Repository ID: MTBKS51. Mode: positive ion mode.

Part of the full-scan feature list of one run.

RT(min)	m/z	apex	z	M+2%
16.40	664.630	1.1e2	-	-
16.40	490.413	9.2e1	-	-
16.40	484.468	7.1e1	-	-
16.40	474.376	6.0e1	-	-
16.40	712.582	5.2e1	-	-
16.40	702.659	4.5e1	-	-
16.40	499.483	4.3e1	-	-
16.41	512.391	1.3e2	-	-
16.41	616.555	1.1e2	-	-
16.41	450.385	9.0e1	-	-
16.41	714.543	7.5e1	-	-
16.41	633.589	7.2e1	-	-
16.41	486.374	7.1e1	-	-
16.41	291.246	6.4e1	-	-
16.41	631.574	5.8e1	-	-
16.41	457.334	5.3e1	-	-
16.41	622.589	1.4e2	-	-
16.41	379.292	1.3e2	-	-
16.41	549.491	1.2e2	-	-
16.41	543.427	1.1e2	-	-
16.41	575.501	9.8e1	-	-
16.41	846.617	9.2e1	1	-
16.41	559.471	9.2e1	-	-
16.41	493.426	9.1e1	-	-
16.41	435.350	8.3e1	-	-
16.41	651.636	5.0e1	-	-
16.41	674.484	4.5e1	-	-
16.42	577.516	1.2e2	-	-
16.42	593.546	1.2e2	-	-
16.42	646.595	1.2e2	-	-
16.42	527.409	9.5e1	-	-
16.42	671.557	8.3e1	-	-
16.42	633.579	7.4e1	-	-
16.42	368.302	5.0e1	-	-
16.42	772.571	4.6e1	-	-
16.43	628.530	1.3e2	-	-
16.43	503.406	1.2e2	-	-
16.43	595.560	1.1e2	-	-
16.43	357.249	1.1e2	-	-
16.43	435.354	7.4e1	-	-
16.43	698.588	6.8e1	-	-
16.43	421.333	6.7e1	-	-
16.43	368.291	4.6e1	-	-
16.43	665.635	4.4e1	-	-
16.44	616.545	1.4e2	-	-
16.44	553.521	1.1e2	-	-
16.44	650.627	1.0e2	-	-
16.44	605.550	9.8e1	-	-
16.44	802.583	9.5e1	1	47
16.44	473.353	8.6e1	-	-
16.44	635.590	8.3e1	-	-
16.44	809.501	7.5e1	1	-
16.44	488.382	6.7e1	-	-
16.44	696.605	5.3e1	-	-
16.44	731.434	4.3e1	-	-
16.45	545.446	9.1e1	-	-
16.45	495.442	8.8e1	-	-
16.45	499.380	7.8e1	-	-
16.45	704.655	5.2e1	-	-
16.45	556.560	4.9e1	-	-
16.45	766.483	4.6e1	-	-
16.45	706.683	4.2e1	-	-
16.46	563.495	1.3e2	-	-
16.46	480.420	1.2e2	-	-
16.46	498.476	9.0e1	-	-
16.46	437.358	8.8e1	-	-
16.46	666.619	8.7e1	-	-
16.46	476.395	8.7e1	-	-
16.46	517.418	8.7e1	-	-
16.46	638.625	7.8e1	-	-
16.46	716.521	6.1e1	-	-
16.46	354.276	5.2e1	-	-
16.46	537.481	1.4e2	-	-
16.46	758.561	9.6e1	-	-
16.46	425.358	7.9e1	-	-
16.46	663.630	5.3e1	-	-
16.46	313.233	4.9e1	-	-
16.47	496.450	1.6e2	-	-
16.47	634.598	1.4e2	1	-
16.47	648.600	1.3e2	-	-
16.47	596.579	1.2e2	-	-
16.47	485.362	1.2e2	-	-
16.47	662.616	1.1e2	-	-
16.47	466.407	9.8e1	-	-
16.47	504.421	8.9e1	-	-
16.47	674.618	8.4e1	-	-
16.47	726.605	7.4e1	-	-
16.47	659.494	7.2e1	-	-
16.47	624.513	6.9e1	-	-
16.47	678.652	6.6e1	-	-
16.47	415.286	6.5e1	-	-
16.47	707.472	5.8e1	-	-
16.47	531.364	5.2e1	-	-
16.48	424.351	1.3e2	-	-
16.48	621.580	1.1e2	-	-
16.48	512.498	1.0e2	-	-
16.48	543.417	9.3e1	-	-
16.48	647.576	9.2e1	-	-
16.48	505.419	9.1e1	-	-
16.48	765.484	8.4e1	-	-
16.48	682.581	6.1e1	-	-
16.48	713.573	5.6e1	-	-
16.48	660.468	5.3e1	-	-
16.48	433.334	5.1e1	-	-
16.49	705.484	1.6e2	1	-
16.49	506.441	1.1e2	-	-
16.49	518.445	1.0e2	-	-
16.49	715.549	7.6e1	-	-
16.49	706.486	7.4e1	-	-
16.49	540.431	7.4e1	-	-
16.49	421.336	6.7e1	-	-
16.49	484.469	6.5e1	-	-
16.49	411.350	6.0e1	-	-
16.49	470.445	5.1e1	-	-
16.50	579.528	1.5e2	-	-
16.50	582.569	1.5e2	-	-
16.50	622.596	1.5e2	-	-
16.50	496.458	1.3e2	-	-
16.50	459.335	9.4e1	-	-
16.50	415.292	6.5e1	-	-
16.50	751.499	6.1e1	-	-
16.50	541.426	5.5e1	-	-
16.50	577.363	4.5e1	-	-
16.51	526.509	1.3e2	-	-
16.51	619.563	1.2e2	-	-
16.51	642.541	1.2e2	-	-
16.51	561.479	1.2e2	-	-
16.51	525.488	1.1e2	-	-
16.51	616.443	8.8e1	-	-
16.51	487.356	8.5e1	-	-
16.51	703.512	7.7e1	-	-
16.51	475.381	7.7e1	-	-
16.51	515.406	7.3e1	-	-
16.51	595.481	7.2e1	-	-
16.51	502.399	7.0e1	-	-
16.51	668.561	6.8e1	-	-
16.51	367.302	6.6e1	-	-
16.51	663.456	6.1e1	-	-
16.51	662.455	5.0e1	-	-
16.51	389.273	4.2e1	-	-
16.52	714.544	1.2e2	-	-
16.52	557.443	1.1e2	-	-
16.52	603.535	8.7e1	-	-
16.52	579.234	8.4e1	-	-
16.52	924.228	6.3e1	-	-
16.52	446.319	5.7e1	-	-
16.52	570.569	5.4e1	-	-
16.52	433.341	5.3e1	-	-
16.52	313.226	4.9e1	-	-
16.52	729.578	4.5e1	-	-
16.52	426.374	4.4e1	-	-
16.52	702.524	1.6e2	-	-
16.52	616.551	1.3e2	-	-
16.52	591.540	1.1e2	-	-
16.52	599.477	9.4e1	-	-
16.52	453.389	8.0e1	-	-
16.52	876.636	5.1e1	-	-
16.52	710.608	4.5e1	-	-
16.52	921.668	4.4e1	-	-
16.53	626.512	1.4e2	-	-
16.53	636.606	1.3e2	-	-
16.53	735.427	1.1e2	-	-
16.53	660.606	1.0e2	-	-
16.53	544.458	1.0e2	-	-
16.53	539.513	9.4e1	-	-
16.53	467.405	7.5e1	-	-
16.53	541.529	6.3e1	-	-
16.53	925.227	6.3e1	1	-
16.53	355.282	5.7e1	-	-
16.53	371.261	5.5e1	-	-
16.53	736.421	5.2e1	-	-
16.54	661.465	1.6e2	1	-
16.54	549.479	1.3e2	-	-
16.54	676.627	9.6e1	-	-
16.54	443.322	8.7e1	1	-
16.54	501.377	7.9e1	-	-
16.54	547.475	7.8e1	-	-
16.54	419.319	5.8e1	-	-
16.54	392.292	5.7e1	-	-
16.54	407.317	4.6e1	-	-
16.55	411.343	6.6e1	-	-
16.55	740.596	5.9e1	-	-
16.55	697.558	5.5e1	-	-
16.55	402.278	5.1e1	-	-
16.55	511.369	5.1e1	-	-
16.55	704.504	4.3e1	-	-
16.56	648.607	1.1e2	1	-
16.56	391.282	1.1e2	-	-
16.56	517.418	9.9e1	-	-
16.56	499.376	7.2e1	-	-
16.56	617.558	6.9e1	-	-
16.56	513.500	5.6e1	-	-
16.56	738.607	4.7e1	-	-
16.57	617.445	1.6e2	-	-
16.57	670.543	1.4e2	-	-
16.57	410.337	1.3e2	-	-
16.57	610.591	9.9e1	-	-
16.57	450.378	8.9e1	-	-
16.57	639.504	6.7e1	-	-
16.57	618.434	6.2e1	-	-
16.57	652.525	5.0e1	-	-
16.57	651.632	4.7e1	-	-
16.57	336.293	4.7e1	-	-
16.57	605.529	1.3e2	-	-
16.57	396.324	1.3e2	-	-
16.57	636.600	1.2e2	-	-
16.57	646.592	1.1e2	-	-
16.57	547.458	1.1e2	-	-
16.57	567.535	1.1e2	-	-
16.57	557.433	1.0e2	-	-
16.57	563.511	1.0e2	-	-
16.57	669.166	8.9e1	-	-
16.57	688.627	7.9e1	-	-
16.57	703.526	7.1e1	-	-
16.57	832.591	5.7e1	-	-
16.57	313.229	5.6e1	-	-
16.57	637.622	4.5e1	-	-
16.58	506.441	1.2e2	-	-
16.58	582.466	1.1e2	-	-
16.58	530.426	1.1e2	-	-
16.58	492.432	1.0e2	-	-
16.58	366.307	9.3e1	-	-
16.58	393.305	7.3e1	-	-
16.58	589.383	6.8e1	-	-
16.58	652.641	6.3e1	-	-
16.58	711.578	4.5e1	-	-
16.59	638.628	7.2e1	-	-
16.59	381.302	6.5e1	-	-
16.59	471.354	5.4e1	-	-
16.59	399.291	5.2e1	-	-
16.59	661.612	4.8e1	-	-
16.59	655.191	4.6e1	-	-
16.59	717.527	4.6e1	-	-
16.59	345.236	4.4e1	-	-
16.60	601.484	1.4e2	-	-
16.60	561.471	1.2e2	-	-
16.60	542.411	1.2e2	-	-
16.60	624.614	8.2e1	-	-
16.60	616.446	8.0e1	-	-
16.60	555.545	6.9e1	-	-
16.60	429.303	5.8e1	-	-
16.60	553.428	5.7e1	-	-
16.61	450.384	1.1e2	-	-
16.61	644.580	1.0e2	-	-
16.61	495.437	1.0e2	-	-
16.61	543.416	1.0e2	-	-
16.61	463.381	1.0e2	-	-
16.61	380.316	8.1e1	-	-
16.61	616.430	7.0e1	-	-
16.61	654.184	5.2e1	-	-
16.61	702.643	5.2e1	-	-
16.61	597.592	4.9e1	-	-
16.61	369.307	4.9e1	-	-
16.62	530.421	1.3e2	-	-
16.62	584.475	1.2e2	-	-
16.62	527.410	1.1e2	-	-
16.62	526.512	1.0e2	-	-
16.62	543.423	9.6e1	-	-
16.62	583.472	9.3e1	-	-
16.62	540.414	6.4e1	-	-
16.62	716.510	5.9e1	-	-
16.62	788.265	5.0e1	-	-
16.62	718.682	4.9e1	-	-
16.62	695.577	4.6e1	-	-
16.62	787.261	4.4e1	-	-
16.63	531.410	1.4e2	-	-
16.63	589.507	8.9e1	-	-
16.63	728.560	6.0e1	-	-
16.63	667.533	5.6e1	-	-
16.63	377.289	5.5e1	-	-
16.63	368.293	4.4e1	-	-
16.63	420.354	4.3e1	-	-
16.63	532.460	1.1e2	-	-
16.63	690.647	8.8e1	-	-
16.63	467.412	8.7e1	-	-
16.63	633.572	8.5e1	-	-
16.63	597.466	8.1e1	-	-
16.63	439.376	7.9e1	-	-
16.63	397.323	7.5e1	-	-
16.63	446.333	5.9e1	-	-
16.64	436.360	1.2e2	-	-
16.64	513.401	8.6e1	-	-
16.64	457.335	6.3e1	-	-
16.65	496.453	1.2e2	-	-
16.65	546.472	1.2e2	-	-
16.65	423.339	1.0e2	-	-
16.65	464.397	9.8e1	-	-
16.65	461.359	8.4e1	-	-
16.65	354.280	6.2e1	-	-
16.65	689.604	5.8e1	-	-
16.65	692.668	5.4e1	-	-
16.65	704.657	5.4e1	-	-
16.65	113.132	4.3e1	-	-
16.66	804.512	1.6e2	1	-
16.66	617.451	1.1e2	-	-
16.66	638.620	1.0e2	-	-
16.66	415.285	9.3e1	-	-
16.66	659.491	8.7e1	-	-
16.66	575.505	7.7e1	-	-
16.66	381.309	7.4e1	-	-
16.66	798.557	7.1e1	-	-
16.66	408.343	6.6e1	-	-
16.66	399.293	6.2e1	-	-
16.67	559.448	1.1e2	-	-
16.67	437.365	1.0e2	-	-
16.67	475.372	9.4e1	-	-
16.67	619.577	7.9e1	-	-
16.67	641.526	7.3e1	-	-
16.67	462.380	7.1e1	-	-
16.67	644.454	5.9e1	-	-
16.67	403.287	5.6e1	-	-
16.67	349.278	4.7e1	-	-
16.67	556.554	4.6e1	-	-
16.68	396.325	1.4e2	-	-
16.68	551.502	1.3e2	-	-
16.68	589.518	1.0e2	-	-
16.68	547.474	9.3e1	-	-
16.68	783.537	9.3e1	-	-
16.68	658.591	8.8e1	-	-
16.68	664.639	8.5e1	-	-
16.68	554.426	7.6e1	-	-
16.68	749.510	6.1e1	-	-
16.68	573.439	1.6e2	-	-
16.68	563.497	1.2e2	-	-
16.68	670.551	1.2e2	-	-
16.68	635.584	8.4e1	-	-
16.68	540.425	8.2e1	-	-
16.68	397.319	8.0e1	-	-
16.68	674.606	7.9e1	-	-
16.68	707.480	5.6e1	-	-
16.68	689.489	4.8e1	-	-
16.69	586.471	1.5e2	-	-
16.69	579.537	1.4e2	-	-
16.69	489.355	1.4e2	-	-
16.69	543.417	9.1e1	-	-
16.69	449.365	8.9e1	-	-
16.69	498.489	7.6e1	-	-
16.69	380.308	7.2e1	-	-
16.69	569.551	7.2e1	-	-
16.69	541.414	6.4e1	-	-
16.69	352.294	4.7e1	-	-
16.70	636.605	1.3e2	-	-
16.70	577.520	1.2e2	-	-
16.70	544.462	7.8e1	-	-
16.70	473.348	7.6e1	-	-
16.70	514.409	6.7e1	-	-
16.70	716.535	5.7e1	-	-
16.71	479.399	1.0e2	-	-
16.71	621.567	1.0e2	-	-
16.71	629.521	9.7e1	-	-
16.71	466.406	9.6e1	-	-
16.71	490.416	8.5e1	-	-
16.71	425.366	6.5e1	-	-
16.71	703.510	5.8e1	-	-
16.72	688.637	6.6e1	-	-
16.72	623.596	6.2e1	-	-
16.72	419.323	5.7e1	-	-
16.72	291.245	5.1e1	-	-
16.72	760.555	4.4e1	-	-
16.73	644.573	1.1e2	-	-
16.73	657.526	1.1e2	-	-
16.73	746.533	8.2e1	-	-
16.73	790.576	8.2e1	-	-
16.73	791.556	4.5e1	-	-
16.74	357.252	1.2e2	-	-
16.74	553.517	9.8e1	-	-
16.74	654.563	8.7e1	-	-
16.74	635.595	8.6e1	-	-
16.74	671.547	8.3e1	-	-
16.74	582.471	7.4e1	-	-
16.74	655.535	7.2e1	-	-
16.74	749.515	4.8e1	-	-
16.74	402.277	4.7e1	-	-
16.74	355.278	4.4e1	-	-
16.74	525.467	1.5e2	-	-
16.74	521.460	1.1e2	-	-
16.74	493.425	1.0e2	-	-
16.74	619.566	1.0e2	-	-
16.74	658.600	9.1e1	-	-
16.74	513.493	4.8e1	-	-
16.74	720.700	4.7e1	-	-
16.74	414.261	4.2e1	-	-
16.75	589.502	1.3e2	-	-
16.75	549.486	1.2e2	-	-
16.75	487.363	1.1e2	-	-
16.75	684.572	9.9e1	-	-
16.75	477.390	8.6e1	-	-
16.75	407.325	5.3e1	-	-
16.76	535.468	1.3e2	-	-
16.76	561.475	1.2e2	-	-
16.76	579.529	1.2e2	-	-
16.76	452.386	1.1e2	-	-
16.76	273.160	9.9e1	-	-
16.76	746.543	8.9e1	-	-
16.76	575.500	8.7e1	-	-
16.76	436.364	8.4e1	-	-
16.76	611.490	7.8e1	-	-
16.76	498.482	7.8e1	-	-
16.76	772.567	6.9e1	-	-
16.76	422.351	6.7e1	-	-
